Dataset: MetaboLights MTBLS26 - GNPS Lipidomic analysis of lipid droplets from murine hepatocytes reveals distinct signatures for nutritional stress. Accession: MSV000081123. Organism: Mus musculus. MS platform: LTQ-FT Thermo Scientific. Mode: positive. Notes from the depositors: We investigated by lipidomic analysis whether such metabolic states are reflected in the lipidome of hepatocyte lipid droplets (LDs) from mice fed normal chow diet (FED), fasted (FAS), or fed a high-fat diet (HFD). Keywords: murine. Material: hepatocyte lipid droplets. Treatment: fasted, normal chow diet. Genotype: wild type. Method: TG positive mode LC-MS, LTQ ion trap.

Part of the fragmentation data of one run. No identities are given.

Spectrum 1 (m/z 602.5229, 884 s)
[319.200:100],
[265.217:71],
[263.175:64],
[339.216:49],
[527.468:37],
[545.442:32],
[245.182:31],
[320.208:26],
[163.029:23],
[247.156:23],
[149.046:23],
[337.241:22],
[509.443:20],
[528.466:19]

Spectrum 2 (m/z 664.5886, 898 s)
[608.204:100],
[552.299:24],
[607.314:15],
[551.232:8],
[647.333:6],
[646.511:5],
[601.550:5],
[408.275:3],
[311.339:2],
[351.262:2]

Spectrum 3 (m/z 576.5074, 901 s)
[319.218:100],
[263.119:63],
[313.207:61],
[320.200:61],
[314.245:37],
[264.134:36],
[245.117:33],
[163.027:26],
[239.111:23],
[502.436:22],
[149.031:21],
[175.055:20],
[501.460:18],
[237.102:18]

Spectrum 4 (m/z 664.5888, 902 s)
[608.213:100],
[552.235:23],
[607.309:23],
[551.352:10],
[647.387:9],
[646.333:5],
[601.575:5],
[284.279:4],
[227.117:3],
[629.534:3],
[311.293:3],
[309.292:3],
[283.281:2]

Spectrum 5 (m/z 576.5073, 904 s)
[319.215:100],
[263.154:67],
[313.228:63],
[320.216:48],
[314.221:34],
[245.133:32],
[264.168:29],
[162.994:22],
[239.068:21],
[149.033:21],
[265.174:21],
[175.065:21],
[501.484:20],
[237.094:20]

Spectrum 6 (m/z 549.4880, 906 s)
[264.238:100],
[237.139:82],
[265.193:50],
[313.216:45],
[219.108:28],
[530.404:27],
[239.047:27],
[134.987:17],
[531.413:16],
[136.957:14],
[475.417:13],
[149.048:12],
[293.308:11],
[211.115:8]

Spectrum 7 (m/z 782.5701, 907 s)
[602.493:100],
[184.016:95],
[723.505:89],
[620.523:37],
[722.666:36],
[627.490:35],
[604.712:17],
[264.209:11],
[599.455:9],
[598.698:4],
[496.469:3],
[681.171:3],
[618.376:3],
[597.413:3]

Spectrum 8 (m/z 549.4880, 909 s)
[264.222:100],
[237.157:63],
[265.206:35],
[530.425:32],
[313.330:31],
[239.022:24],
[219.146:21],
[134.976:17],
[148.999:11],
[531.356:11],
[293.242:9],
[247.267:9],
[475.464:8],
[137.011:8]

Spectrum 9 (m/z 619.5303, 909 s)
[601.442:100],
[527.436:38],
[545.437:29],
[600.532:9],
[583.525:6],
[509.471:5],
[337.305:3],
[313.266:3],
[288.141:3],
[339.228:3],
[447.352:3],
[287.230:2],
[283.263:2]

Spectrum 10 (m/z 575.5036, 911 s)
[319.207:100],
[313.210:95],
[263.151:68],
[245.160:35],
[501.465:27],
[239.059:23],
[237.155:21],
[149.035:20],
[265.139:19],
[163.045:19],
[175.060:18],
[135.028:16],
[177.063:12],
[161.040:12]

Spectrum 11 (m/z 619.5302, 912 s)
[601.423:100],
[527.433:38],
[545.436:23],
[600.518:7],
[583.465:5],
[509.408:5],
[339.230:4],
[337.241:3],
[287.178:3],
[288.174:3],
[313.323:2],
[433.364:2]

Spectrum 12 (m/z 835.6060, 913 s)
[524.518:100],
[550.640:89],
[748.193:76],
[775.461:49],
[506.574:37],
[650.678:28],
[578.285:23],
[652.447:19],
[747.452:19],
[569.591:18],
[525.274:18],
[206.933:17],
[555.506:15],
[776.518:14]

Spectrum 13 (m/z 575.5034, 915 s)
[319.201:100],
[313.238:87],
[263.155:58],
[245.168:36],
[501.420:21],
[163.135:20],
[239.014:19],
[265.187:17],
[149.019:16],
[175.050:16],
[237.117:14],
[147.023:14],
[135.006:13],
[301.183:13]

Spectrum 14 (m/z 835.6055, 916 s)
[524.369:100],
[775.440:91],
[550.408:63],
[506.369:58],
[748.620:51],
[551.609:39],
[747.473:29],
[525.377:26],
[817.784:20],
[776.714:17],
[483.866:13],
[652.683:13],
[798.099:12],
[693.799:11]

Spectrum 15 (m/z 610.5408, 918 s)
[313.229:100],
[575.427:80],
[337.214:55],
[593.331:29],
[339.207:7],
[263.088:7],
[311.200:6],
[592.511:4],
[331.055:3],
[591.556:3]

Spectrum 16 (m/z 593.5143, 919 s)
[575.448:100],
[501.542:43],
[313.283:29],
[337.211:24],
[519.474:5],
[245.307:5],
[311.230:4],
[483.576:4],
[577.578:3],
[319.322:3],
[465.538:2],
[574.554:2]

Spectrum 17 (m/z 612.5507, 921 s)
[357.110:100],
[594.463:62],
[356.315:33],
[152.131:30],
[577.600:28],
[255.313:27],
[538.686:26],
[354.861:26]

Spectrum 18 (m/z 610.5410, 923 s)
[313.225:100],
[575.448:82],
[337.222:57],
[593.457:17],
[592.879:15],
[263.143:7],
[339.245:6],
[311.206:6],
[331.029:4],
[591.540:3],
[245.225:2],
[355.062:2]

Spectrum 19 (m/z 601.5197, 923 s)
[319.231:100],
[339.250:77],
[265.187:74],
[263.119:67],
[527.439:51],
[245.146:33],
[545.398:32],
[337.233:32],
[247.117:23],
[148.989:19],
[163.033:19],
[509.453:19],
[161.034:18],
[175.049:18]

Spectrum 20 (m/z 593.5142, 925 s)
[575.465:100],
[501.389:39],
[313.251:36],
[337.182:30],
[519.443:10],
[245.307:6],
[263.314:5],
[311.233:5],
[353.376:4],
[557.459:3],
[319.085:2]

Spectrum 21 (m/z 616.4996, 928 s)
[359.197:100],
[303.184:27],
[360.180:22],
[337.213:16],
[313.330:12],
[335.291:10],
[304.153:4],
[338.149:4],
[361.216:3],
[598.425:3],
[336.273:2]

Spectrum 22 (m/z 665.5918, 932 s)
[609.268:100],
[311.224:27],
[553.303:26],
[309.317:24],
[327.204:22],
[409.320:19],
[353.287:17],
[648.436:16],
[602.465:16],
[630.547:12],
[310.258:11],
[227.241:11],
[608.372:10],
[312.311:9]

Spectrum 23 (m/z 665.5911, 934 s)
[609.264:100],
[311.301:34],
[309.269:31],
[608.261:20],
[353.241:19],
[409.308:17],
[327.193:16],
[648.295:12],
[553.354:12],
[647.557:11],
[602.474:9],
[312.283:9],
[227.196:8],
[547.426:5]

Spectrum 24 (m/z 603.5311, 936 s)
[265.195:100],
[320.210:46],
[319.204:37],
[266.203:34],
[339.238:33],
[264.174:31],
[528.425:30],
[263.162:30],
[247.189:25],
[340.266:23],
[529.544:23],
[546.439:23],
[321.249:21],
[148.990:20]

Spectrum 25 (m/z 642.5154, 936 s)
[359.178:100],
[361.192:37],
[303.156:34],
[360.207:26],
[339.218:21],
[337.217:20],
[623.551:8],
[305.192:8],
[362.248:8],
[355.243:7],
[304.194:5],
[340.371:4],
[338.212:4],
[624.504:2]

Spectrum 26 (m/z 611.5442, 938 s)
[356.052:100],
[355.131:74],
[593.422:22],
[592.503:14],
[284.288:13],
[313.345:11],
[594.662:10],
[221.132:6],
[557.680:5],
[255.314:5],
[281.231:5],
[285.143:5],
[537.322:5],
[307.230:4]

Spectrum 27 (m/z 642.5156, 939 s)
[359.207:100],
[361.195:38],
[303.176:35],
[360.188:25],
[337.189:23],
[339.221:23],
[305.098:8],
[623.592:8],
[362.232:8],
[304.204:6],
[340.211:5],
[355.323:5],
[338.183:3]

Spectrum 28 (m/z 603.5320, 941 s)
[265.167:100],
[320.235:42],
[339.232:41],
[319.207:37],
[263.157:32],
[264.193:30],
[247.165:28],
[340.254:26],
[528.470:25],
[266.140:24],
[529.445:22],
[321.247:20],
[546.431:18],
[149.046:15]

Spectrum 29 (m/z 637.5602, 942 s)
[602.489:100],
[620.447:88],
[601.502:48],
[619.505:47],
[339.225:35],
[337.202:26],
[338.244:21],
[340.339:18]

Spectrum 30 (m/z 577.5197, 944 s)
[265.159:100],
[313.206:37],
[239.030:36],
[247.163:28],
[321.232:18],
[320.250:16],
[149.018:15],
[264.179:14],
[503.455:12],
[319.160:12],
[263.152:12],
[134.963:12],
[151.109:10],
[165.048:10]

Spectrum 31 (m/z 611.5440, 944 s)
[356.003:100],
[355.062:61],
[576.426:49],
[313.332:35],
[314.212:33],
[338.161:32],
[594.306:19],
[337.227:17],
[593.498:11],
[592.964:10],
[307.310:9],
[371.979:9],
[267.092:8],
[354.367:6]

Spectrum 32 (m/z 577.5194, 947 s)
[265.202:100],
[313.224:36],
[239.139:33],
[247.186:26],
[321.201:17],
[149.021:16],
[503.400:13],
[163.039:11],
[151.017:10],
[135.127:9],
[264.224:9],
[314.248:9],
[319.175:8],
[320.183:8]

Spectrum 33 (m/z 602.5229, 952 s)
[319.209:100],
[265.200:72],
[263.181:59],
[339.235:52],
[527.439:48],
[545.450:40],
[245.153:32],
[264.213:27],
[337.238:23],
[320.204:21],
[247.267:21],
[528.437:20],
[163.042:20],
[149.041:19]

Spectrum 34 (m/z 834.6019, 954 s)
[774.392:100],
[775.360:41],
[747.457:40],
[550.372:15],
[650.511:14],
[651.543:9],
[506.396:8],
[524.280:7],
[773.350:6],
[693.276:5],
[649.570:4]

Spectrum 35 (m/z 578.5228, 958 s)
[265.177:100],
[266.164:37],
[247.173:31],
[239.050:30],
[313.208:25],
[321.239:14],
[134.995:14],
[149.023:13],
[248.209:10],
[503.420:9],
[314.256:9],
[151.001:8],
[240.071:8],
[163.129:8]

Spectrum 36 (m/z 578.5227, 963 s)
[265.172:100],
[266.162:38],
[247.162:26],
[239.061:26],
[313.212:23],
[321.187:14],
[314.278:13],
[135.005:12],
[149.040:11],
[240.022:11],
[248.231:10],
[504.529:9],
[165.047:8],
[503.439:7]

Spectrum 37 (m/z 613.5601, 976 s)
[264.264:100],
[596.526:41],
[265.248:38],
[357.093:32],
[578.465:29],
[340.358:26],
[358.111:25],
[314.356:24],
[595.732:23],
[356.094:22],
[313.277:19],
[283.240:8],
[327.324:8],
[213.069:5]

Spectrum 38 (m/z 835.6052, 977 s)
[748.463:100],
[776.473:79],
[775.418:32],
[652.596:12],
[650.605:9],
[673.546:8],
[555.413:7],
[747.676:7],
[651.542:7],
[484.530:6],
[550.464:6],
[585.360:5],
[792.405:5],
[655.769:5]

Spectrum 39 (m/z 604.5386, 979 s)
[265.185:100],
[247.180:28],
[339.199:27],
[266.177:20],
[321.232:18],
[529.420:16],
[149.042:11],
[319.187:11],
[264.212:10],
[163.043:8],
[340.261:7],
[530.527:7],
[263.160:7],
[341.245:6]

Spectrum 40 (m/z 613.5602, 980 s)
[264.260:100],
[596.405:45],
[357.156:36],
[356.128:24],
[358.074:17],
[578.459:16],
[339.327:13],
[340.419:11],
[301.190:9],
[349.002:8],
[313.286:8],
[595.392:7],
[327.405:6],
[307.361:5]

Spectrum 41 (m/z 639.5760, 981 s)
[604.446:100],
[622.289:90],
[339.267:81],
[340.277:61],
[311.228:45],
[307.322:30],
[283.300:29],
[620.587:26],
[341.316:22],
[621.339:18],
[301.166:15],
[327.229:14],
[603.519:11],
[284.243:8]

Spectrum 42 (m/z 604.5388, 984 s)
[265.191:100],
[247.182:27],
[339.236:26],
[266.189:18],
[321.224:16],
[529.448:16],
[264.267:11],
[149.031:10],
[319.216:9],
[340.259:9],
[163.041:8],
[263.164:7],
[530.475:6],
[248.199:6]

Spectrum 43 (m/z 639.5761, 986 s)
[339.201:100],
[604.552:88],
[622.453:79],
[340.351:76],
[621.555:45],
[620.610:40],
[311.263:36],
[283.247:30],
[327.315:20],
[341.377:19],
[301.252:18],
[342.368:12],
[338.308:11],
[337.304:10]

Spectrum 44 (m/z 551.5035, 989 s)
[239.028:100],
[137.022:15],
[151.019:12],
[221.080:11],
[165.075:10],
[297.184:6],
[295.315:6],
[257.288:4],
[313.237:4],
[495.275:3],
[139.084:2]

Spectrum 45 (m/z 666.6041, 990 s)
[648.545:100],
[311.223:74],
[630.462:52],
[631.511:38],
[649.568:28],
[603.506:24],
[367.257:20],
[339.190:14],
[309.381:12],
[647.509:12],
[609.534:10],
[283.337:10],
[338.280:8],
[369.416:8]

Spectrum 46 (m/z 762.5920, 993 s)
[183.969:100],
[184.973:29],
[185.951:12]

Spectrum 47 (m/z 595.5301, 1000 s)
[577.426:100],
[339.220:67],
[313.208:64],
[239.107:12],
[265.146:11],
[257.264:11],
[283.249:7],
[247.309:3],
[425.231:2]

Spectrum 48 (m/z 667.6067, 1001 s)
[383.220:100],
[311.345:98],
[327.157:75],
[312.321:49],
[649.674:37],
[648.645:26],
[341.349:20],
[604.347:18],
[632.652:7],
[339.242:6],
[650.574:6],
[607.529:5],
[363.136:5],
[660.263:4]

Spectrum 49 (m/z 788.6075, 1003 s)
[183.981:100],
[184.979:26],
[185.991:12],
[603.558:4],
[730.382:3]

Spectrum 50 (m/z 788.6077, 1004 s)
[183.995:100],
[184.973:24],
[186.015:10],
[603.489:2]

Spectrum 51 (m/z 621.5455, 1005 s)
[603.461:100],
[602.466:64],
[529.499:31],
[339.232:29],
[264.283:16],
[265.217:11],
[590.417:11],
[547.459:11],
[247.287:6],
[283.150:6],
[591.517:6],
[356.178:5],
[282.246:5],
[511.376:5]

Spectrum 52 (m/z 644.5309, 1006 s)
[361.173:100],
[339.221:50],
[359.166:28],
[305.181:23],
[362.275:21],
[340.203:12],
[303.212:8],
[341.309:7],
[360.238:7],
[626.710:6],
[306.150:5],
[337.225:5],
[625.644:3],
[338.249:2]

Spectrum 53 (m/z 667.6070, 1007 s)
[311.275:100],
[383.268:63],
[327.264:37],
[312.255:33],
[649.618:26],
[604.544:5],
[648.522:5],
[607.560:5],
[393.369:4],
[339.307:4],
[632.478:4],
[185.178:3],
[576.472:3],
[632.991:3]

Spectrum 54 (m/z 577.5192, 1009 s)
[265.194:100],
[313.224:40],
[239.045:31],
[247.166:27],
[503.337:14],
[321.344:13],
[264.282:12],
[135.103:10],
[149.147:10],
[165.040:8],
[150.985:7],
[137.048:5],
[558.385:5],
[163.072:4]

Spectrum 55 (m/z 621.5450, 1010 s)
[603.467:100],
[602.497:56],
[339.221:39],
[529.544:30],
[264.285:15],
[265.293:12],
[547.405:11],
[590.488:10],
[341.189:6],
[337.340:5],
[283.264:5],
[247.243:4],
[591.493:4],
[356.255:4]

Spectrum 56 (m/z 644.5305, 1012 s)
[361.174:100],
[339.229:37],
[359.164:32],
[305.126:19],
[362.201:18],
[303.106:11],
[340.267:9],
[341.364:5],
[337.265:5],
[360.228:4],
[363.297:4],
[626.467:4],
[306.179:3],
[627.405:3]

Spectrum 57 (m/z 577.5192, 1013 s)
[265.173:100],
[313.228:37],
[239.009:29],
[247.162:26],
[264.222:15],
[149.012:13],
[321.185:13],
[134.998:13],
[503.442:12],
[163.082:10],
[165.022:9],
[558.376:7],
[150.988:7],
[137.100:5]

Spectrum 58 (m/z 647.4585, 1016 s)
[441.197:100],
[591.354:54],
[385.176:24],
[347.103:16],
[628.490:11],
[629.459:10],
[329.126:7],
[291.036:6],
[535.328:5],
[479.304:4],
[234.968:3],
[555.632:3],
[423.229:2],
[616.550:2]

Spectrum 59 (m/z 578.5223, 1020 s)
[265.167:100],
[266.190:76],
[313.308:31],
[248.277:28],
[314.316:26],
[239.065:26],
[247.143:25],
[240.135:18],
[135.112:12],
[504.582:12],
[322.288:11],
[560.498:11],
[148.992:11],
[321.372:10]

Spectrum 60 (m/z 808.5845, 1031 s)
[749.378:100],
[625.513:12]

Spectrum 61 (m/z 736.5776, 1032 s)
[184.006:100],
[184.968:32],
[186.042:12]

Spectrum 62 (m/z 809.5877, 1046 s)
[750.364:100],
[749.405:14],
[626.421:14],
[555.304:3],
[553.328:2]

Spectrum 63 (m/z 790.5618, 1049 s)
[605.469:100],
[183.973:28],
[185.077:16],
[491.400:10],
[185.974:8],
[773.504:7],
[493.418:6],
[645.561:6],
[747.497:5],
[732.368:5],
[601.500:4],
[649.680:3],
[509.243:3],
[534.588:2]

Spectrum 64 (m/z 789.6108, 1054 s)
[183.970:100],
[185.001:29],
[185.965:22],
[645.437:14],
[533.326:13],
[619.530:9],
[509.378:8],
[511.425:7],
[485.464:4],
[461.387:4],
[604.470:4],
[623.656:3],
[283.217:3],
[284.208:2]

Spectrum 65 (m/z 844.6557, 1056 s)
[798.583:100],
[478.274:59],
[588.296:47],
[504.476:14],
[562.229:8],
[755.727:6],
[739.507:5],
[809.589:5],
[505.858:4]

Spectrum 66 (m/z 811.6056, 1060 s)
[631.551:100],
[630.602:57],
[752.446:43],
[649.596:40],
[184.032:33],
[555.458:26],
[648.558:21],
[794.561:13],
[632.910:10],
[596.392:10],
[264.323:9],
[385.407:7],
[633.639:7],
[531.267:6]

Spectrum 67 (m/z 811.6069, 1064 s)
[630.561:100],
[631.620:78],
[752.525:60],
[648.599:38],
[184.098:24],
[751.558:19],
[597.485:18],
[633.100:16],
[554.579:16],
[563.631:12],
[531.615:11],
[649.691:10],
[793.555:9],
[628.588:9]

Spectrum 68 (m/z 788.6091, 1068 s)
[184.003:100],
[184.999:24],
[186.082:11],
[283.269:4],
[771.460:2]

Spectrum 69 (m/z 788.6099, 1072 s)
[183.962:100],
[184.994:22],
[185.952:10],
[283.346:3],
[771.540:2]

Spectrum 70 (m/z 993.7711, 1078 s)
[674.487:100],
[648.378:29],
[976.721:24],
[364.305:14],
[390.197:14],
[267.236:5],
[285.349:5],
[311.315:4],
[673.685:3],
[265.249:3],
[711.608:2],
[595.538:2],
[293.257:2],
[269.249:2]

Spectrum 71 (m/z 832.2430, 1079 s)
[773.337:100],
[355.035:28],
[649.455:15],
[592.819:13],
[745.633:13],
[281.182:8],
[391.403:7],
[553.492:6],
[493.414:6],
[774.688:6],
[576.231:6],
[746.496:5],
[735.727:3],
[550.727:3]

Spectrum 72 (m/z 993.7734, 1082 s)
[674.410:100],
[648.428:37],
[976.723:32],
[390.387:16],
[364.277:9],
[267.108:8],
[311.316:4],
[958.678:3],
[975.879:3],
[293.323:2],
[676.504:2]

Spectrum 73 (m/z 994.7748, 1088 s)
[675.473:100],
[674.461:66],
[977.614:49],
[649.407:34],
[648.439:32],
[390.369:17],
[364.319:17],
[391.298:14],
[267.286:8],
[976.607:8],
[365.314:5],
[285.259:5],
[926.393:4],
[959.687:4]

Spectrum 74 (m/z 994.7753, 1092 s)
[675.445:100],
[674.487:74],
[977.680:65],
[649.412:29],
[648.451:26],
[390.248:23],
[267.185:16],
[391.218:11],
[976.662:10],
[365.386:7],
[926.465:5],
[285.289:5],
[362.390:4],
[676.502:3]

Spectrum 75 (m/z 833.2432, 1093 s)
[773.458:100],
[774.486:43],
[576.495:27],
[745.490:16],
[814.910:14],
[577.324:12],
[505.454:11],
[355.233:9],
[552.330:8],
[597.673:7],
[628.050:7],
[746.589:7],
[477.410:7],
[605.674:7]

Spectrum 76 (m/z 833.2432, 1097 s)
[773.403:100],
[774.515:38],
[283.182:18],
[650.460:15],
[772.405:11],
[307.321:9],
[355.047:9],
[393.273:5],
[601.455:4],
[368.091:4],
[267.000:4],
[356.000:3],
[649.636:3],
[577.273:3]

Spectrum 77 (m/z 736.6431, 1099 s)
[184.137:100],
[575.549:85],
[185.053:29],
[463.453:27],
[402.232:9],
[483.545:4],
[262.091:4],
[719.636:4],
[449.364:4]

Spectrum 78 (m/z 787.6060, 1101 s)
[183.992:100],
[184.976:11],
[770.589:10],
[769.572:3],
[600.488:3]

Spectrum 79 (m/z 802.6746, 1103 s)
[759.540:100],
[784.586:14],
[184.052:11],
[509.403:10],
[388.233:9],
[591.545:5],
[474.455:5],
[588.455:4]

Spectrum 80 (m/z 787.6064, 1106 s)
[183.972:100],
[184.936:16],
[770.526:13],
[768.760:2]

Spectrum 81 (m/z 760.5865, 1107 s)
[184.008:100],
[743.469:72],
[463.320:24],
[599.507:23],
[573.477:7],
[725.501:5],
[489.390:4],
[461.393:3],
[465.561:3],
[261.126:3],
[496.410:3],
[504.434:3],
[545.502:2]

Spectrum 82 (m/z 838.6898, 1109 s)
[821.458:100],
[582.621:69],
[337.237:35],
[556.322:19],
[263.168:16],
[658.585:16],
[624.536:14],
[803.644:14],
[283.276:13],
[541.407:13],
[581.545:11],
[595.591:9],
[417.228:9],
[493.671:8]

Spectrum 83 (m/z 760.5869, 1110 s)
[184.005:100],
[743.469:97],
[599.442:42],
[463.365:39],
[573.426:13],
[465.337:7],
[461.463:5],
[725.429:5],
[744.037:4],
[439.236:4],
[489.412:4],
[261.213:4],
[517.378:3],
[491.451:2]

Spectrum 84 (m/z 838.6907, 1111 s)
[821.607:100],
[541.561:26],
[597.397:24],
[543.536:19],
[555.448:19],
[638.619:17],
[582.637:17],
[599.769:15],
[558.268:13],
[227.196:12],
[583.350:10],
[581.537:9],
[740.547:8],
[471.411:7]

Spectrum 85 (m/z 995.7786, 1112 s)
[675.430:100],
[676.578:93],
[978.591:66],
[649.440:31],
[674.446:28],
[650.405:27],
[390.296:18],
[391.245:13],
[364.271:13],
[648.500:8],
[365.306:7],
[267.309:7],
[285.255:6],
[366.409:5]

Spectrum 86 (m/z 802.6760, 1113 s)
[759.466:100],
[760.537:26],
[529.355:17],
[297.272:13],
[533.853:11],
[223.221:11],
[449.507:10],
[756.038:9],
[453.545:5],
[386.455:4],
[602.545:4]

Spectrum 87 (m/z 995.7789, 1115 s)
[676.396:100],
[675.403:90],
[978.613:70],
[650.483:33],
[674.381:23],
[649.349:22],
[391.352:17],
[365.289:13],
[390.336:10],
[364.320:7],
[267.226:7],
[648.345:6],
[392.338:6],
[268.227:6]

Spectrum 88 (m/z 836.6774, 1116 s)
[836.683:100],
[819.575:60],
[801.510:15],
[491.376:11],
[651.386:11],
[539.409:11],
[777.448:11],
[556.441:10],
[595.443:10],
[674.652:9],
[749.765:9],
[599.597:8],
[622.281:8],
[609.129:7]

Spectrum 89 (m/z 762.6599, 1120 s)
[745.579:100],
[601.449:59],
[184.016:58],
[465.377:40],
[463.327:26],
[573.579:18],
[464.360:11],
[727.557:9],
[575.559:9],
[491.263:9],
[185.001:7],
[600.469:5],
[493.503:4],
[545.483:4]

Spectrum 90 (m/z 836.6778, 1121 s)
[819.611:100],
[595.456:42],
[597.400:24],
[613.471:17],
[818.419:16],
[777.456:16],
[491.383:15],
[571.387:14],
[581.629:13],
[515.355:12],
[749.501:12],
[567.538:9],
[559.688:9],
[478.312:8]

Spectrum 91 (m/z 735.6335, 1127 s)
[184.094:100],
[574.552:97],
[718.453:75],
[464.267:34],
[463.476:30],
[438.428:27],
[573.535:26],
[462.460:22],
[492.393:10],
[437.466:10],
[337.267:9],
[461.398:9],
[439.373:8],
[436.371:7]
